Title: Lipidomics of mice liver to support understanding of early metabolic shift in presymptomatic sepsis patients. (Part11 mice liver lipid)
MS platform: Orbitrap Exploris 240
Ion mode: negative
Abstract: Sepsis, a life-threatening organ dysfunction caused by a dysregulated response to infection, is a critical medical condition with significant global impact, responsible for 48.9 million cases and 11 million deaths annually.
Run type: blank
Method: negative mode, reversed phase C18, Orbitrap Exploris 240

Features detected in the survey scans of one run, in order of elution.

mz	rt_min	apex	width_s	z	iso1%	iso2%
219.892	13.42	3.7e4	20	-	-	-
418.894	13.42	3.3e4	10	-	-	-
243.955	13.42	2.4e4	5	-	-	-
348.984	13.43	4.4e4	24	-	-	-
459.326	13.43	3.7e4	20	-	-	-
764.781	13.43	3.4e4	5	-	-	-
838.785	13.43	2.8e4	16	-	-	-
616.224	13.45	5.1e4	37	-	-	-
355.158	13.45	3.9e4	18	-	-	-
728.812	13.45	3.7e4	5	-	-	-
383.189	13.45	3.6e4	25	-	-	-
280.905	13.45	2.5e4	24	-	-	-
326.904	13.45	2.5e4	7	-	-	-
556.806	13.46	4.2e4	12	-	-	-
218.844	13.46	3.9e4	18	-	-	-
509.880	13.46	3.0e4	11	-	-	-
467.189	13.47	4.8e4	27	-	-	-
243.947	13.47	3.8e4	33	-	-	-
300.003	13.47	3.1e4	26	-	-	-
435.893	13.48	3.6e4	5	-	-	-
296.881	13.48	3.2e4	24	-	-	-
776.812	13.48	3.1e4	5	-	-	-
550.857	13.48	2.9e4	6	-	-	-
305.216	13.48	2.8e4	9	-	-	-
271.921	13.48	2.7e4	5	-	-	-
457.879	13.49	4.9e4	40	-	-	-
416.074	13.49	3.2e4	5	-	-	-
786.777	13.49	2.9e4	7	-	-	-
426.848	13.49	2.7e4	15	-	-	-
292.871	13.50	3.4e4	7	-	-	-
319.889	13.50	2.8e4	14	-	-	-
661.840	13.51	4.0e4	20	-	-	-
462.879	13.52	5.3e4	119	-	-	-
650.802	13.52	4.6e4	23	-	-	-
695.546	13.52	3.8e4	9	-	-	-
446.845	13.52	3.0e4	7	-	-	-
528.863	13.52	2.7e4	9	-	-	-
311.934	13.53	3.2e4	23	-	-	-
411.882	13.53	2.7e4	8	-	-	-
468.896	13.54	3.4e4	13	-	-	-
